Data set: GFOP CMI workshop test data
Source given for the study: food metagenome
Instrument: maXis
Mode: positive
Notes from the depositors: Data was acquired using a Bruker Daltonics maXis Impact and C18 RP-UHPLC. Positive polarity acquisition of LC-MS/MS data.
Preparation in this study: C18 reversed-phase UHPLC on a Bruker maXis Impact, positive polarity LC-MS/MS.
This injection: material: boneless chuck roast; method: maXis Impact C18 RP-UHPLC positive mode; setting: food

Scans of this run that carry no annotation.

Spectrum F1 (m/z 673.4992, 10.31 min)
m/e: 184.0742, 335.2172, 336.2234, 339.2858, 391.2162, 391.2452, 515.3706, 545.3724, 671.4815, 673.4985
Intensity: 62, 92, 15, 31, 19, 27, 19, 28, 67, 999

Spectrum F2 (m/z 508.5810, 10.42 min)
m/e: 270.3186, 508.5803
Intensity: 24, 999

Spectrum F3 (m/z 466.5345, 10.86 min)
m/e: 214.2524, 466.5352
Intensity: 38, 999

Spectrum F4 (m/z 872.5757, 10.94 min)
m/e: 200.1186, 533.3307, 591.3719, 599.5035, 601.5140, 649.4072, 707.4464, 708.4772, 765.4876, 823.5204, 868.7125, 869.7161, 870.0616, 870.6032, 870.7247, 872.5740
Intensity: 67, 75, 69, 41, 40, 44, 32, 36, 51, 37, 35, 162, 38, 72, 84, 999

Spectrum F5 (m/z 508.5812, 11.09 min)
m/e: 250.2563, 493.5658, 508.5808
Intensity: 68, 37, 999

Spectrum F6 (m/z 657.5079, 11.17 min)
m/e: 319.2266, 657.5049
Intensity: 119, 999

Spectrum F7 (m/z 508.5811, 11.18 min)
m/e: 254.2470, 255.2521, 271.2664, 282.2798, 299.3096, 492.5516, 506.5557, 508.5802
Intensity: 292, 50, 47, 218, 44, 45, 42, 999

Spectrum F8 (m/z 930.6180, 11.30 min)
m/e: 87.0446, 200.1224, 229.1409, 337.1642, 338.1683, 417.2403, 475.2896, 591.3690, 599.4954, 649.4075, 707.4716, 765.5088, 823.5427, 881.5745, 928.1288, 928.6432, 930.6157
Intensity: 37, 88, 34, 42, 32, 55, 34, 57, 34, 34, 65, 34, 39, 35, 69, 54, 999

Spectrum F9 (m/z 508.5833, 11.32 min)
m/e: 270.3138, 492.5440, 508.5818
Intensity: 43, 64, 999

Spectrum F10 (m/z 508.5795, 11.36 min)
m/e: 81.0679, 492.5478, 508.5813
Intensity: 52, 55, 999

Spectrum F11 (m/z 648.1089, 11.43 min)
m/e: 264.2689, 389.2494, 417.2467, 447.2959, 648.1022
Intensity: 84, 51, 54, 46, 999

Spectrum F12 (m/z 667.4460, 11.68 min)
m/e: 417.2543, 533.3334, 651.4341, 667.4437
Intensity: 54, 56, 87, 999

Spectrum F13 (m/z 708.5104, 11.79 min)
m/e: 439.2088, 495.2649, 496.2682, 497.2786, 551.3271, 552.3312, 553.3334, 607.3912, 608.3928, 609.3943, 663.4525, 664.4583, 665.4601, 708.5079
Intensity: 107, 723, 180, 33, 859, 346, 37, 999, 430, 83, 904, 436, 96, 52

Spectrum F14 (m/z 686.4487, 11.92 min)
m/e: 351.2230, 417.2488, 475.2950, 481.8034, 533.3350, 539.3421, 670.7806, 686.4509
Intensity: 75, 55, 70, 63, 54, 73, 88, 999
